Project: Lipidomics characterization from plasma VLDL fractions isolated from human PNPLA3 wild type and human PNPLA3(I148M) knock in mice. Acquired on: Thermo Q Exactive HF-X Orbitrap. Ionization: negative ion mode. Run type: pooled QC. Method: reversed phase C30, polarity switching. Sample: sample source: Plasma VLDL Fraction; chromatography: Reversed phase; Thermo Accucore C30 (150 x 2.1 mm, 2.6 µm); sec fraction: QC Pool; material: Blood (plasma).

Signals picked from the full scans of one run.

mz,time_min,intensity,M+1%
329.108,1.14,1.3e5,-
361.916,1.14,1.2e5,-
517.203,1.14,9.7e4,-
265.072,1.14,8.4e4,-
526.836,1.14,8.4e4,-
249.002,1.15,1.9e5,-
281.084,1.17,1.1e5,-
305.119,1.20,3.4e5,30
411.161,1.20,1.9e5,35
588.900,1.20,1.1e5,-
258.135,1.21,1.1e5,-
221.082,1.21,9.0e4,-
536.864,1.23,8.6e4,-
213.056,1.27,1.6e5,-
295.156,1.27,1.4e5,-
536.975,1.29,3.7e5,-
225.072,1.29,2.4e5,-
253.145,1.29,1.9e5,-
538.973,1.29,1.8e5,-
209.154,1.29,1.5e5,-
226.801,1.29,1.4e5,-
224.803,1.31,1.9e5,-
201.113,1.31,1.6e5,-
227.793,1.31,1.3e5,-
224.900,1.32,1.1e5,-
309.171,1.34,2.8e5,-
1766.953,1.35,8.4e4,-
282.943,1.37,8.5e4,-
333.077,1.38,1.2e5,-
236.930,1.40,1.5e5,-
215.051,1.40,9.7e4,-
355.838,1.40,9.6e4,-
229.920,1.41,2.0e5,-
277.822,1.41,1.9e5,-
203.844,1.41,1.6e5,-
221.154,1.41,1.5e5,-
219.845,1.41,1.4e5,-
265.851,1.41,1.3e5,-
246.853,1.41,1.2e5,-
259.936,1.41,1.0e5,-
249.042,1.43,3.6e5,-
239.129,1.43,3.5e5,23
236.106,1.43,1.9e5,-
242.083,1.44,2.5e5,-
523.102,1.44,1.7e5,-
317.082,1.44,1.2e5,-
409.109,1.47,2.6e5,39
248.941,1.49,2.2e5,-
466.945,1.50,8.4e4,-
248.896,1.52,2.8e5,-
282.098,1.52,2.0e5,-
222.898,1.52,1.9e5,-
444.771,1.52,1.1e5,-
249.220,1.52,1.0e5,-
357.062,1.55,1.7e5,-
249.009,1.58,9.5e4,-
265.158,1.61,3.1e5,16
293.140,1.61,1.4e5,-
347.877,1.62,2.4e5,-
289.088,1.67,1.1e5,-
249.050,1.73,2.6e5,-
401.088,1.73,1.0e5,-
383.078,1.73,8.8e4,-
214.879,1.76,3.4e5,-
246.853,1.76,2.6e5,-
256.955,1.76,2.2e5,-
248.896,1.76,2.2e5,-
224.897,1.76,1.9e5,-
248.850,1.76,1.8e5,-
362.876,1.76,1.6e5,-
285.909,1.76,1.6e5,-
446.768,1.76,1.4e5,-
448.766,1.76,1.3e5,-
239.903,1.76,1.0e5,-
233.154,1.80,1.1e5,-
249.220,1.80,8.6e4,-
248.945,1.85,2.3e5,-
230.956,1.85,1.3e5,-
357.062,1.86,1.7e5,-
248.949,1.89,1.8e5,-
249.023,1.89,1.1e5,-
229.008,1.89,9.3e4,-
272.899,1.89,9.3e4,-
309.174,1.91,9.1e4,-
1766.950,1.95,8.4e4,-
378.933,1.98,2.8e5,-
1865.942,1.98,1.9e5,-
1566.964,1.98,9.6e4,-
456.798,1.98,8.6e4,-
1666.959,1.99,1.1e5,-
225.908,2.02,2.1e5,-
249.005,2.04,2.4e5,-
346.145,2.05,9.1e4,-
248.941,2.14,2.3e5,-
349.874,2.14,2.1e5,-
249.213,2.14,1.5e5,-
421.227,2.14,8.6e4,-
357.905,2.16,1.8e5,-
438.808,2.16,1.1e5,-
248.945,2.23,2.0e5,-
224.895,2.23,1.8e5,-
437.803,2.25,8.6e4,-
249.006,2.26,1.7e5,-
538.316,2.29,1.7e5,25
371.876,2.31,1.9e5,-
392.820,2.31,1.8e5,-
249.002,2.31,1.8e5,-
248.941,2.32,2.2e5,-
267.919,2.32,9.0e4,-
369.879,2.43,3.6e5,-
326.188,2.43,2.8e5,-
380.931,2.43,1.4e5,-
248.941,2.44,2.1e5,-
552.274,2.44,8.6e4,-
528.310,2.44,8.6e4,-
357.062,2.46,1.8e5,-
227.906,2.46,1.5e5,-
239.903,2.47,8.4e4,-
504.310,2.50,2.0e5,32
500.279,2.52,3.4e5,30
248.949,2.52,1.5e5,-
485.141,2.53,1.3e5,-
476.279,2.61,1.2e5,-
339.905,2.62,3.4e5,-
481.924,2.68,1.0e5,-
224.897,2.70,1.3e5,-
248.943,2.74,2.5e5,-
1566.962,2.74,1.1e5,-
248.829,2.83,9.1e4,-
225.897,2.85,1.5e5,-
1666.959,2.85,1.3e5,-
357.062,2.86,3.0e5,-
249.213,2.86,1.8e5,-
383.078,2.86,1.6e5,-
590.347,2.86,9.9e4,-
261.121,2.86,8.6e4,-
224.895,2.91,1.9e5,-
340.204,2.91,9.4e4,-
249.023,2.94,1.1e5,-
339.200,2.95,3.3e5,-
248.941,2.97,2.7e5,-
357.063,3.01,2.0e5,-
275.100,3.01,1.0e5,-
249.220,3.03,1.4e5,-
248.937,3.03,1.3e5,-
401.088,3.04,1.2e5,-
238.008,3.12,1.6e5,-
249.964,3.12,9.4e4,-
248.945,3.13,2.3e5,-
543.340,3.13,9.9e4,-
608.320,3.16,1.8e5,40
239.903,3.17,8.6e4,-
424.889,3.19,3.2e5,-
384.936,3.19,1.0e5,-
371.119,3.19,8.6e4,-
590.898,3.19,8.6e4,-
1766.949,3.21,1.0e5,-
426.887,3.22,1.5e5,-
281.084,3.22,8.9e4,-
249.002,3.31,2.9e5,-
452.279,3.33,2.7e5,27
359.903,3.33,8.7e4,-
602.854,3.33,8.5e4,-
641.379,3.36,1.5e5,-
212.965,3.36,9.0e4,-
506.326,3.37,2.2e5,38
534.932,3.39,8.8e4,-
576.882,3.40,1.1e5,-
616.870,3.40,9.3e4,-
1666.959,3.43,9.3e4,-
484.332,3.52,1.6e5,-
249.041,3.54,2.9e5,-
478.295,3.55,1.3e5,-
401.088,3.57,1.2e5,-
390.822,3.57,1.1e5,-
249.006,3.58,2.9e5,-
249.174,3.60,8.5e4,-
357.062,3.61,2.6e5,-
728.437,3.61,1.5e5,-
250.981,3.61,9.2e4,-
350.271,3.66,2.9e5,26
221.999,3.69,8.6e4,-
275.100,3.73,8.4e4,-
248.945,3.78,2.5e5,-
282.943,3.82,1.0e5,-
680.416,3.83,3.4e5,-
249.006,3.85,2.7e5,-
1766.949,3.85,9.6e4,-
248.896,3.88,3.2e5,-
401.088,3.91,9.5e4,-
526.352,3.91,8.8e4,-
248.941,3.92,2.6e5,-
249.002,3.92,2.4e5,-
681.419,3.92,1.2e5,-
554.347,3.95,1.9e5,-
248.945,4.06,2.7e5,-
224.897,4.07,1.3e5,-
490.859,4.07,8.7e4,-
522.910,4.22,9.0e4,-
248.828,4.22,9.0e4,-
